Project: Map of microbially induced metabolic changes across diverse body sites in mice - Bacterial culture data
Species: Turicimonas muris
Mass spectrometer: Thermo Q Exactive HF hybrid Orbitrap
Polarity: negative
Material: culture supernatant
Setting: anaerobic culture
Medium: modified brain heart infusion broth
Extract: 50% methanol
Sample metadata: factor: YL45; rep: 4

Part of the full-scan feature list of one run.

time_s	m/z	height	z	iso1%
55	109.029	4.9e4	-	-
55	260.969	4.7e4	-	-
55	187.097	2.7e4	-	-
55	153.019	1.8e4	-	-
55	245.006	9.5e3	-	-
55	328.957	9.1e3	-	-
55	179.891	8.2e3	-	-
56	128.035	7.1e4	1	4
56	156.102	4.7e4	-	-
56	157.011	4.0e4	-	-
56	84.009	2.7e4	-	-
56	171.027	2.5e4	-	-
56	202.964	2.5e4	-	-
56	87.008	2.3e4	-	-
56	139.944	1.8e4	-	-
56	118.924	1.7e4	-	-
56	235.925	1.5e4	-	-
56	157.967	1.5e4	-	-
56	185.962	1.3e4	-	-
56	212.910	1.1e4	-	-
56	184.934	1.0e4	-	-
56	164.071	9.7e3	-	-
56	268.079	8.4e3	-	-
56	159.065	8.1e3	-	-
56	300.016	8.0e3	-	-
57	83.025	7.0e4	-	-
57	128.959	4.5e4	-	-
57	146.927	2.1e4	-	-
57	197.045	2.0e4	-	-
57	246.846	1.8e4	-	-
57	244.849	1.3e4	-	-
57	84.990	1.2e4	-	-
57	309.144	1.1e4	-	-
57	144.066	9.7e3	-	-
57	243.967	9.1e3	-	-
57	290.852	8.1e3	-	-
57	299.918	8.0e3	-	-
57	131.034	4.7e4	-	-
57	200.128	4.5e4	1	7
57	100.926	4.2e4	-	-
57	233.048	2.5e4	-	-
57	330.103	2.0e4	1	13
57	163.039	1.8e4	1	12
57	318.206	1.5e4	-	-
57	205.839	9.6e3	-	-
57	128.928	8.8e3	-	-
57	207.836	8.5e3	-	-
57	160.841	8.3e3	-	-
57	102.019	8.2e3	-	-
58	297.732	5.5e4	1	11
58	295.735	4.2e4	1	11
58	201.801	3.3e4	-	-
58	253.793	2.9e4	-	-
58	137.035	2.8e4	-	-
58	182.988	1.9e4	-	-
58	193.815	1.6e4	-	-
58	137.024	1.3e4	-	-
58	401.086	7.6e3	-	-
59	201.957	2.1e4	-	-
59	243.898	2.1e4	-	-
59	100.926	2.0e4	-	-
59	255.790	1.8e4	-	-
59	155.011	1.4e4	-	-
59	71.014	1.2e4	-	-
59	245.896	1.2e4	-	-
59	124.040	1.1e4	-	-
59	218.816	1.0e4	-	-
59	220.813	9.3e3	-	-
59	213.888	7.6e3	-	-
60	153.868	4.2e4	-	-
60	155.865	2.5e4	-	-
60	119.034	2.2e4	-	-
60	255.821	1.4e4	-	-
60	144.890	1.3e4	-	-
60	93.009	1.3e4	-	-
60	237.816	1.3e4	-	-
60	119.907	8.2e3	-	-
60	207.050	7.9e3	-	-
60	61.988	3.9e4	-	-
60	100.914	2.6e4	-	-
60	257.818	1.4e4	-	-
60	118.926	1.2e4	-	-
60	110.998	9.9e3	-	-
61	100.926	1.6e4	-	-
62	188.985	2.4e4	-	-
62	216.853	8.8e3	-	-
63	118.004	4.6e4	-	-
63	203.001	1.8e4	-	-
63	157.871	1.7e4	-	-
63	59.013	1.5e4	-	-
63	143.951	1.1e4	-	-
63	176.874	9.9e3	-	-
63	189.949	9.4e3	-	-
63	356.861	9.0e3	-	-
63	93.009	1.4e4	-	-
63	172.946	1.1e4	-	-
64	155.873	4.3e4	-	-
64	136.862	2.0e4	-	-
64	247.809	1.3e4	-	-
64	110.998	1.3e4	-	-
